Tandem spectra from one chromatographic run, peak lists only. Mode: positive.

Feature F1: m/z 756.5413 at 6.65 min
{"peaks": [[311.2480,37],[312.2509,9],[325.2634,9],[419.2714,441],[420.2751,117],[421.2789,20],[495.2897,82],[496.2925,23],[497.3028,18],[517.3112,7],[559.2718,5],[565.2714,7],[566.2830,5],[626.4391,32],[627.4439,11],[629.4044,35],[630.4031,12],[641.4755,8],[681.3668,18],[682.3732,11],[753.2062,6],[753.5193,167],[754.4045,9],[754.5248,91],[754.7456,5],[756.5404,999]]}

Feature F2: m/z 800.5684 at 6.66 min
{"peaks": [[105.0420,6],[116.0415,8],[254.2322,15],[307.2563,8],[325.2637,11],[376.2381,5],[398.2842,5],[463.2987,397],[464.3030,100],[465.3066,18],[494.3763,10],[522.2393,10],[561.3362,9],[580.4248,5],[659.4186,18],[660.4105,8],[671.4777,6],[673.4303,42],[674.4359,8],[785.5541,6],[797.4506,6],[797.5399,16],[798.5464,30],[798.6217,7],[800.5671,999]]}

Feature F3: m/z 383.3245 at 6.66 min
{"peaks": [[69.0361,220],[81.0381,71],[95.0555,89],[97.0353,717],[98.0390,65],[105.0410,225],[109.0370,999],[110.0416,56],[111.0466,43],[111.0895,360],[119.0590,102],[121.0384,46],[121.0770,63],[123.0544,237],[133.0774,52],[147.0957,42],[149.1083,42],[157.0788,59],[171.0955,45],[175.1284,52],[183.0970,75],[195.0985,50],[199.1297,43],[213.1098,43],[213.1454,48],[214.1165,66],[241.1458,43],[243.1051,44],[253.1810,80],[256.2502,95],[268.1647,48],[271.1972,77],[273.2090,47],[365.3081,49],[381.3087,314],[383.3243,602]]}

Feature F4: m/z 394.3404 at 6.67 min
{"peaks": [[134.0715,157],[135.0751,15],[322.2432,23],[323.2502,30],[324.2545,7],[394.3402,999]]}

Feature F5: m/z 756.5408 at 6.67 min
{"peaks": [[254.2364,5],[311.2475,82],[312.2530,15],[419.2711,499],[420.2749,134],[421.2759,19],[495.2905,77],[496.2905,22],[497.3021,31],[498.3069,8],[517.3065,7],[559.2719,6],[565.2441,8],[615.3868,7],[619.2912,7],[629.4039,34],[630.4083,11],[681.3697,25],[682.3704,12],[753.2096,12],[753.5150,140],[754.2069,9],[754.3970,10],[754.5194,91],[756.5400,999]]}

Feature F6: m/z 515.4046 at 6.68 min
{"peaks": [[105.0407,12],[193.1011,999],[194.1046,123],[237.0945,139],[238.0984,26],[398.2754,11],[471.4126,16],[515.4055,79]]}

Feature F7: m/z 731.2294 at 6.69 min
{"peaks": [[116.0436,96],[254.2340,59],[311.2469,228],[312.2501,62],[313.2623,197],[314.2695,39],[462.3150,169],[537.1247,39],[539.1215,39],[549.2841,41],[576.2720,38],[577.2791,96],[578.2774,40],[586.2596,54],[637.1799,695],[638.1826,262],[639.1796,677],[640.1818,239],[641.1890,73],[650.3107,62],[665.1762,414],[666.1795,199],[667.1735,441],[668.1768,183],[697.2039,82],[699.2047,53],[700.2024,37],[711.2186,999],[712.2229,433],[713.2179,965],[714.2211,438],[715.2182,101],[728.5200,38],[729.2303,208],[729.5718,96],[731.2302,202]]}

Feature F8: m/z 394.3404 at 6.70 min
{"peaks": [[134.0716,152],[135.0750,16],[322.2435,23],[323.2502,34],[324.2540,9],[394.3404,999]]}

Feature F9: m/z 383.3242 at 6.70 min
{"peaks": [[69.0359,207],[81.0375,85],[83.0181,27],[95.0554,36],[97.0350,730],[98.0386,80],[105.0412,194],[106.0442,30],[107.0569,28],[109.0369,999],[110.0407,76],[111.0895,249],[119.0593,33],[123.0547,172],[131.0617,40],[133.0778,37],[135.0927,42],[145.0755,35],[147.0933,58],[149.1114,44],[157.0779,29],[159.0949,45],[161.1138,36],[163.0906,39],[173.1115,31],[177.1098,34],[185.1132,32],[211.1295,44],[213.1468,29],[253.1789,53],[255.1935,32],[256.2486,29],[271.1927,92],[365.3106,57],[381.3123,27],[383.3247,499]]}

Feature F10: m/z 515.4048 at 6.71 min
{"peaks": [[193.1011,999],[194.1048,106],[235.0771,17],[237.0944,145],[238.0978,19],[471.4152,12],[515.4041,57]]}

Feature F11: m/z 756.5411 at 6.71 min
{"peaks": [[237.2063,12],[254.2351,6],[311.2476,247],[312.2509,59],[313.2522,6],[337.2050,7],[419.2711,593],[420.2755,156],[421.2803,20],[495.2906,83],[496.2919,26],[497.3051,55],[498.3098,13],[517.3120,13],[577.4822,12],[615.3895,23],[629.4020,19],[630.4059,8],[681.3697,25],[682.3669,15],[753.2006,12],[753.5148,206],[754.2151,11],[754.4002,13],[754.5187,125],[754.7391,7],[756.5407,999]]}

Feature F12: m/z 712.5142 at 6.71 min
{"peaks": [[254.2337,12],[308.2455,9],[360.2427,29],[361.2474,9],[364.3080,11],[375.2434,677],[376.2464,164],[377.2494,21],[400.2887,10],[401.2974,12],[402.2905,18],[462.3145,12],[473.2842,7],[585.3774,32],[586.3816,9],[597.4511,12],[609.2173,7],[614.2650,17],[628.2817,8],[709.4928,14],[710.4890,15],[712.5139,999]]}

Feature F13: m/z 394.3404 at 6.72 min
{"peaks": [[109.0368,7],[134.0717,145],[135.0753,16],[322.2433,26],[323.2503,33],[324.2546,8],[394.3405,999]]}

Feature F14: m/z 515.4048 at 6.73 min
{"peaks": [[193.1011,999],[194.1044,114],[235.0780,19],[237.0944,154],[238.0988,15],[471.4148,11],[515.4037,34]]}

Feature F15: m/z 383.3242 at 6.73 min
{"peaks": [[69.0356,197],[79.0222,69],[81.0380,69],[83.0170,34],[83.0526,36],[95.0553,65],[97.0356,601],[98.0400,36],[103.0260,87],[105.0415,700],[107.0577,35],[109.0365,999],[109.0726,42],[110.0401,68],[111.0894,245],[119.0605,38],[121.0375,33],[123.0548,67],[133.0782,41],[135.0911,36],[145.0769,53],[149.0734,32],[149.1098,55],[157.0781,35],[161.1122,36],[177.1061,61],[201.1462,42],[243.1048,43],[251.1067,52],[253.1825,73],[254.1943,38],[256.2474,68],[271.1920,44],[383.3246,420]]}

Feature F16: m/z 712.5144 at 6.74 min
{"peaks": [[254.2320,7],[360.2420,25],[361.2419,7],[364.3132,16],[365.3162,11],[375.2436,653],[376.2473,168],[377.2498,19],[400.2908,10],[401.2929,10],[402.2892,18],[585.3763,31],[586.3767,8],[597.4539,14],[598.4416,7],[614.2659,8],[628.2820,8],[697.2855,7],[709.5023,13],[710.4951,19],[712.5137,999]]}

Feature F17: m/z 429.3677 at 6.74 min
{"peaks": [[95.0557,24],[107.0579,24],[109.0740,27],[119.0588,22],[135.0557,30],[137.0710,40],[139.0514,27],[149.0734,113],[150.0753,25],[151.0540,23],[159.0945,22],[163.0897,130],[164.0940,25],[165.0696,999],[166.0727,107],[173.0744,25],[175.0907,62],[177.0707,180],[177.1064,19],[178.0741,23],[187.0928,36],[189.1094,25],[191.0877,173],[192.0915,20],[201.1084,33],[203.1236,21],[205.1038,162],[215.1265,19],[219.1210,88],[233.1384,56],[247.1549,32],[261.1713,19],[275.1885,22],[289.2050,28],[303.2221,19],[429.3655,139]]}

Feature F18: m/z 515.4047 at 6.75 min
{"peaks": [[105.0412,14],[193.1011,999],[194.1045,115],[235.0787,50],[237.0941,136],[238.0987,16],[515.4042,38]]}

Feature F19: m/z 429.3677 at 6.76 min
{"peaks": [[109.0732,20],[121.0749,18],[135.0562,40],[137.0713,54],[139.0510,19],[149.0733,103],[159.0952,28],[163.0900,184],[164.0936,19],[165.0698,999],[166.0729,106],[173.0768,22],[173.1123,26],[175.0917,52],[176.0643,19],[177.0709,171],[177.1079,35],[178.0747,25],[179.0873,22],[187.0934,28],[189.1082,24],[191.0880,167],[192.0916,22],[201.1092,36],[203.0904,21],[205.1044,173],[206.1066,22],[215.1267,19],[219.1214,79],[233.1378,48],[247.1552,35],[275.1878,21],[289.2039,28],[303.2218,19],[401.3329,18],[429.3676,131]]}

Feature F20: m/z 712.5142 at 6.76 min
{"peaks": [[254.2355,9],[360.2440,33],[361.2456,9],[364.3102,16],[365.3168,12],[375.2435,753],[376.2466,165],[377.2483,27],[400.2916,9],[401.2974,9],[402.2937,13],[571.3606,9],[585.3736,10],[597.4534,11],[598.4474,9],[651.2408,8],[697.2823,17],[709.5004,16],[710.5026,23],[712.5136,999]]}

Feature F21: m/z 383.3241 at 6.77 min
{"peaks": [[69.0358,207],[79.0228,62],[81.0382,78],[95.0557,51],[97.0351,650],[103.0260,84],[105.0416,672],[107.0566,52],[109.0372,999],[109.0738,87],[110.0413,67],[111.0893,293],[123.0547,151],[123.0900,46],[131.0616,55],[133.0761,44],[135.0917,106],[144.0794,41],[145.0773,64],[149.1084,54],[159.0942,65],[161.0735,46],[161.1101,62],[163.1256,48],[171.0940,40],[175.0919,91],[191.1598,44],[237.1022,58],[243.1048,73],[247.2280,57],[253.1832,45],[271.1910,102],[365.3166,71],[380.3820,41],[381.3856,50],[383.3233,697]]}

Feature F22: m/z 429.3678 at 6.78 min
{"peaks": [[95.0556,31],[107.0584,19],[109.0734,28],[121.0748,19],[135.0557,39],[137.0716,56],[139.0511,30],[149.0736,136],[151.0526,16],[159.0941,33],[163.0901,181],[164.0946,24],[165.0697,999],[166.0733,108],[173.0758,22],[173.1126,29],[175.0921,55],[177.0705,168],[177.1071,41],[178.0747,28],[179.0863,26],[187.0924,36],[189.1084,20],[190.0799,19],[191.0878,179],[192.0912,17],[201.1098,47],[204.0957,17],[205.1051,157],[206.1080,23],[215.1254,30],[219.1210,84],[233.1383,35],[247.1557,22],[303.2197,19],[429.3677,116]]}

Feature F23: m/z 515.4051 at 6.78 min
{"peaks": [[105.0413,19],[134.0134,10],[193.1013,999],[194.1046,114],[235.0788,160],[236.0824,20],[237.0944,147],[238.0977,22],[513.3887,26],[515.4075,37]]}

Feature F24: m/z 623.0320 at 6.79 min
{"peaks": [[211.0416,50],[268.2498,84],[289.9309,50],[331.9446,101],[351.9531,63],[353.9482,47],[393.9640,182],[395.9604,43],[407.2706,62],[413.9706,118],[415.9665,112],[455.9837,158],[457.9795,61],[475.9905,176],[477.9859,310],[501.2263,41],[519.3646,345],[520.3677,92],[537.2032,267],[538.2073,45],[540.0049,853],[541.0084,92],[558.0152,251],[583.2454,63],[603.4578,39],[621.4661,79],[623.0323,999]]}

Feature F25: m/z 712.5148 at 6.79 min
{"peaks": [[186.0913,10],[222.0957,13],[254.2329,18],[360.2453,29],[364.3129,38],[365.3156,14],[375.2433,779],[376.2465,208],[377.2482,29],[400.2873,12],[402.2919,11],[585.3749,17],[597.4543,11],[598.4479,9],[623.2393,18],[651.2357,17],[652.2396,11],[653.2388,9],[697.2812,41],[698.2836,11],[699.2832,11],[709.1242,9],[709.5038,31],[710.1358,9],[710.4978,79],[710.6400,8],[710.7512,15],[712.5135,999]]}

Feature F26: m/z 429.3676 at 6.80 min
{"peaks": [[109.0730,25],[121.0745,21],[135.0552,34],[137.0718,66],[139.0508,28],[149.0730,127],[159.0942,29],[163.0906,191],[164.0932,30],[165.0695,999],[166.0733,103],[173.0755,31],[173.1115,25],[175.0912,62],[176.0622,19],[177.0707,184],[177.1070,41],[178.0737,21],[179.0861,23],[187.0918,33],[189.1085,23],[191.0882,159],[192.0917,20],[201.1084,27],[205.1044,166],[206.1086,22],[215.1270,25],[219.1220,78],[233.1379,38],[247.1559,36],[275.1884,23],[289.2050,28],[303.2200,19],[394.3979,29],[401.3384,24],[429.3675,130]]}

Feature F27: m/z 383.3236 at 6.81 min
{"peaks": [[69.0346,61],[79.0228,67],[81.0384,91],[93.0395,45],[95.0557,174],[97.0352,198],[97.0712,46],[105.0417,433],[107.0580,80],[109.0373,221],[109.0723,119],[110.0420,46],[111.0891,100],[121.0743,68],[123.0915,48],[133.0769,73],[135.0928,126],[144.0778,53],[149.0730,60],[149.1106,66],[157.0805,50],[161.0746,196],[162.0755,52],[163.0914,139],[163.1262,67],[175.0911,152],[176.0956,45],[179.1572,47],[191.1592,46],[237.1040,45],[243.1057,70],[247.2262,332],[312.3155,154],[365.3109,53],[381.3829,66],[383.3235,999]]}

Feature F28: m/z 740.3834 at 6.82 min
{"peaks": [[299.0500,10],[459.2145,21],[473.2311,14],[559.2693,696],[560.2718,292],[561.2743,54],[587.2642,132],[588.2681,50],[589.2770,11],[619.2912,999],[620.2947,425],[621.2966,94],[622.2998,16],[737.5057,13],[738.5314,10],[740.3789,10]]}

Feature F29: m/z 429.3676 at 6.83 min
{"peaks": [[95.0554,30],[109.0730,26],[121.0744,21],[135.0558,31],[135.0914,21],[137.0718,67],[139.0518,24],[149.0730,103],[151.0518,19],[159.0937,25],[163.0903,169],[164.0936,21],[165.0697,999],[166.0731,122],[173.1125,22],[175.0909,62],[177.0706,176],[177.1080,23],[178.0736,24],[187.0916,34],[189.1085,30],[191.0880,151],[192.0913,22],[201.1095,37],[204.0950,19],[205.1047,158],[206.1080,23],[215.1246,26],[219.1216,100],[233.1383,42],[247.1530,26],[303.2187,19],[394.3972,74],[395.4016,19],[401.3349,19],[429.3666,127]]}

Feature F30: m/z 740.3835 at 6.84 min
{"peaks": [[311.2498,14],[459.2132,21],[462.2103,13],[473.2320,21],[559.2695,720],[560.2728,289],[561.2746,66],[562.2850,11],[566.2808,11],[587.2642,137],[588.2679,50],[589.2689,13],[619.2918,999],[620.2953,467],[621.2971,103],[622.2950,15],[740.3831,13]]}

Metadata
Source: Lyngbya sp.
Mass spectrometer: impact HD
Study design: Crude extracts of field-collected -cultured Moorena bouillonii and related Lyngbya cyanobacteria from many tropical sites were profiled by LC-MS/MS for molecular networking. Samples include QC and analysis blanks; sites include shrimp-associated and non-associated collections.
Setting: Puerto Rico
Extract: dichloromethane-methanol (2:1)
Material: cyanobacterial biomass
Dataset: Moorena bouillonii extracts
